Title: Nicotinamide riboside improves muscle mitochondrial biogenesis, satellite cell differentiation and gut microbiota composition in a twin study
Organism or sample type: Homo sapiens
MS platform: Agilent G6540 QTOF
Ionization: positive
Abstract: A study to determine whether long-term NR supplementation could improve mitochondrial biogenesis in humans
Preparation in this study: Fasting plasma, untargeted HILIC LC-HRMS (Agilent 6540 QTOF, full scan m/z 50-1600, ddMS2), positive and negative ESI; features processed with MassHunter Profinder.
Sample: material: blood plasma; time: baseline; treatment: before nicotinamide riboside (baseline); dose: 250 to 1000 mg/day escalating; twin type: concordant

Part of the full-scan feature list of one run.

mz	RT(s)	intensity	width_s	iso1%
203.064	223	4.3e2	6	-
300.205	224	5.4e2	12	-
513.423	224	4.7e2	6	-
540.447	225	1.7e3	41	-
212.144	225	9.1e2	31	-
322.287	225	5.8e2	9	-
213.196	225	5.2e2	15	-
222.112	225	5.2e2	18	-
672.531	225	4.2e2	4	-
410.346	225	4.0e2	16	-
193.142	225	3.9e2	9	-
571.460	225	8.3e2	49	-
425.366	225	7.0e2	31	-
185.165	225	4.1e2	15	-
272.231	226	5.2e2	7	-
81.988	226	4.3e2	8	-
227.175	227	1.3e3	21	-
439.382	227	1.3e3	49	-
164.074	227	6.3e2	9	-
172.097	227	5.6e2	7	-
424.363	227	2.3e3	62	-
364.342	227	1.6e3	42	38
384.347	227	1.0e3	20	-
285.298	227	6.8e2	28	-
109.076	227	5.3e2	13	-
213.142	227	5.0e2	11	-
385.348	227	4.6e2	16	-
174.124	227	4.5e2	10	-
356.076	227	4.2e2	4	-
199.129	228	7.9e2	10	-
628.500	228	6.7e2	23	50
565.565	228	6.4e2	15	-
702.536	228	5.8e2	29	-
168.123	228	5.7e2	21	-
585.477	228	4.9e2	13	-
422.303	228	4.4e2	20	-
223.216	228	4.3e2	20	-
468.389	228	2.1e3	70	37
350.326	228	2.0e3	70	-
111.092	228	4.7e2	10	-
89.059	229	5.0e2	2	-
422.348	229	4.6e2	12	-
181.134	230	4.2e2	16	-
614.483	230	1.6e3	48	-
513.418	230	5.7e2	22	-
364.309	230	4.3e2	4	-
528.432	230	4.0e2	14	-
144.686	231	4.8e2	7	-
251.185	231	4.5e2	13	-
188.139	231	2.1e3	7	-
166.085	231	1.4e3	6	-
464.192	231	5.2e2	8	-
229.195	231	4.2e2	11	-
223.153	231	4.1e2	5	-
319.284	231	4.1e2	9	-
188.140	232	1.6e3	8	-
175.108	232	1.1e3	13	-
396.358	232	5.4e2	7	-
312.325	233	7.5e2	12	-
363.310	233	6.7e2	24	-
128.071	233	4.7e2	8	-
227.154	233	6.5e2	4	-
145.077	233	6.2e2	4	-
289.292	233	5.3e2	18	-
290.285	233	5.2e2	14	-
280.239	233	5.0e2	3	-
203.063	234	6.8e2	10	-
300.200	234	4.5e2	5	-
195.148	235	7.1e2	7	-
316.321	235	7.0e2	22	-
153.138	235	4.6e2	7	-
395.356	235	1.1e3	35	-
557.445	235	7.6e2	18	-
214.183	235	4.2e2	7	-
126.110	235	4.0e2	12	-
195.185	236	5.6e2	21	-
141.102	236	5.3e2	5	-
281.090	236	4.4e2	16	-
363.307	236	4.0e2	4	-
537.535	236	1.1e3	7	-
644.494	236	7.1e2	21	-
378.327	236	7.1e2	24	-
358.092	236	6.3e2	5	-
923.012	236	6.0e2	11	-
122.081	236	5.6e2	9	-
347.316	236	4.3e2	20	-
356.077	236	4.2e2	13	-
276.196	237	1.1e3	8	-
565.568	237	6.6e2	9	-
454.374	237	5.6e2	18	-
402.101	237	4.0e2	6	-
702.529	237	3.7e2	6	-
228.196	238	2.0e3	11	26
142.097	238	4.7e2	12	-
392.289	238	4.3e2	7	-
226.160	238	1.4e3	16	-
114.055	238	7.4e2	21	-
382.378	238	6.8e2	6	-
283.175	238	4.3e2	13	-
243.206	238	4.3e2	5	-
658.510	239	9.6e2	54	-
391.285	239	8.2e2	13	-
381.342	239	5.9e2	31	-
223.217	239	5.1e2	9	-
217.119	239	4.5e2	2	-
211.168	239	4.3e2	4	-
325.204	239	3.8e2	7	-
322.286	239	6.3e2	13	-
131.162	239	5.9e2	6	-
223.153	239	5.5e2	7	-
570.457	240	2.3e3	59	-
288.290	240	1.8e3	58	-
227.174	240	1.3e3	7	-
375.097	240	6.6e2	5	-
365.346	240	5.2e2	10	-
157.170	240	4.8e2	14	-
428.381	240	4.1e2	4	-
205.127	240	4.1e2	9	-
139.123	241	1.6e3	23	-
96.922	241	1.1e3	4	-
239.149	241	8.8e2	32	-
280.240	241	4.8e2	8	-
337.144	241	4.3e2	9	-
98.919	241	4.3e2	26	-
496.420	241	1.9e3	63	-
266.222	241	9.4e2	18	-
300.202	241	5.8e2	7	-
672.525	241	5.2e2	19	-
171.150	242	4.7e2	7	-
125.107	243	2.5e3	30	-
261.180	243	1.5e3	5	-
377.326	243	1.1e3	8	-
453.344	243	5.3e2	9	-
702.535	243	4.7e2	16	-
679.512	244	6.8e2	11	-
204.170	244	7.2e2	5	-
541.449	244	5.3e2	25	-
408.332	244	3.8e2	7	-
199.129	245	7.4e2	19	-
226.158	246	9.1e2	4	-
301.248	246	5.4e2	3	-
336.313	246	1.2e3	24	-
679.510	246	8.0e2	12	-
425.367	247	6.9e2	21	-
351.330	247	5.7e2	7	-
80.948	247	4.8e2	14	-
381.340	247	4.4e2	11	-
143.118	247	1.2e3	10	-
227.173	247	1.1e3	4	-
453.393	247	6.6e2	7	-
157.170	248	5.1e2	5	-
585.473	248	4.4e2	13	-
174.124	249	8.9e2	12	-
628.495	249	7.4e2	8	-
664.453	249	6.9e2	6	-
680.510	249	4.8e2	11	-
152.071	249	3.8e2	7	-
212.147	249	9.5e2	9	-
214.181	249	5.4e2	3	-
453.344	249	5.0e2	5	-
111.092	250	7.7e2	3	-
210.161	250	5.8e2	23	-
157.133	250	5.7e2	20	-
402.096	250	5.6e2	18	-
146.093	250	5.0e2	4	-
196.129	250	4.7e2	5	-
280.236	250	4.0e2	8	-
145.985	250	4.0e2	18	-
316.320	250	7.1e2	3	-
242.223	250	6.6e2	26	-
188.129	250	6.5e2	7	-
513.416	250	5.4e2	9	-
243.206	250	4.6e2	10	-
208.133	250	3.9e2	9	-
175.072	251	2.4e3	4	-
243.134	251	5.6e2	21	-
299.138	252	6.0e2	10	-
724.506	252	4.5e2	4	-
122.054	252	8.7e2	9	-
585.481	252	5.8e2	4	-
175.142	252	5.7e2	7	-
440.377	252	5.6e2	6	-
792.535	252	5.0e2	3	-
538.539	252	4.9e2	15	-
153.138	252	4.7e2	7	-
422.347	252	4.2e2	17	-
601.473	252	3.9e2	6	-
395.356	253	8.6e2	33	-
312.156	253	8.3e2	12	-
127.086	253	5.6e2	8	-
155.117	253	5.5e2	27	-
375.100	253	9.2e2	4	-
496.341	253	8.6e2	3	-
146.116	253	4.7e2	4	-
149.060	254	2.1e3	4	-
246.109	254	1.1e3	5	-
210.050	254	8.4e2	4	-
359.123	254	7.9e2	5	-
169.099	254	5.3e2	4	-
226.025	254	4.0e2	4	-
